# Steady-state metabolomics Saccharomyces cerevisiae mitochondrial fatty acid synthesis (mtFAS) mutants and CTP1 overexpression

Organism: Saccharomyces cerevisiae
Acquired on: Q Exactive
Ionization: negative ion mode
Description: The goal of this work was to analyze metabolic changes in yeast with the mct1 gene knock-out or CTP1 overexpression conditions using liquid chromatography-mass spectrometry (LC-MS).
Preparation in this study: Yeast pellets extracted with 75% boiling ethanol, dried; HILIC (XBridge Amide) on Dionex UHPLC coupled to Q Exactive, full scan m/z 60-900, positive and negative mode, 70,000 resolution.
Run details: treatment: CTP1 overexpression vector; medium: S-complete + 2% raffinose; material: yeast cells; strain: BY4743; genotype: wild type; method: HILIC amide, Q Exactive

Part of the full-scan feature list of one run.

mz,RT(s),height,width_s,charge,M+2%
96.992,731,3.0e6,4,-,-
504.747,731,2.3e6,17,-,-
582.638,731,4.2e6,13,-,-
508.723,731,3.8e6,22,-,-
97.960,733,1.2e7,10,-,-
98.965,733,1.3e7,27,-,-
195.927,733,3.2e6,19,-,-
236.877,733,2.2e6,22,-,-
912.500,734,5.1e6,21,-,-
370.803,734,9.0e6,25,-,-
445.026,734,8.0e6,7,-,-
79.957,734,1.6e7,17,-,-
234.888,734,3.4e6,17,-,-
446.018,734,2.6e6,6,-,-
644.030,734,2.4e6,7,-,-
617.902,735,2.2e6,9,-,-
176.917,735,8.3e6,24,-,-
259.839,735,5.1e6,5,-,-
715.870,736,3.7e6,5,1,32
194.934,736,4.7e6,6,-,-
179.883,736,2.4e6,5,-,-
579.946,736,3.1e6,4,1,27
481.979,737,7.6e6,9,-,-
216.909,737,2.4e6,5,-,-
113.025,737,3.1e6,7,-,-
78.959,737,2.3e6,3,-,-
202.072,738,2.9e6,10,1,-
129.039,738,4.0e6,17,-,-
138.971,738,3.8e6,9,-,-
196.885,738,3.2e6,8,-,-
558.113,738,3.1e6,5,1,-
179.056,739,8.7e6,3,-,-
128.040,739,5.7e6,4,-,-
174.937,739,3.9e6,6,-,-
480.962,739,2.3e6,4,1,-
401.130,739,3.8e6,6,1,-
458.951,739,2.9e6,5,1,15
116.929,740,3.5e6,6,-,-
396.037,740,3.1e6,5,1,-
326.979,740,3.1e6,4,1,-
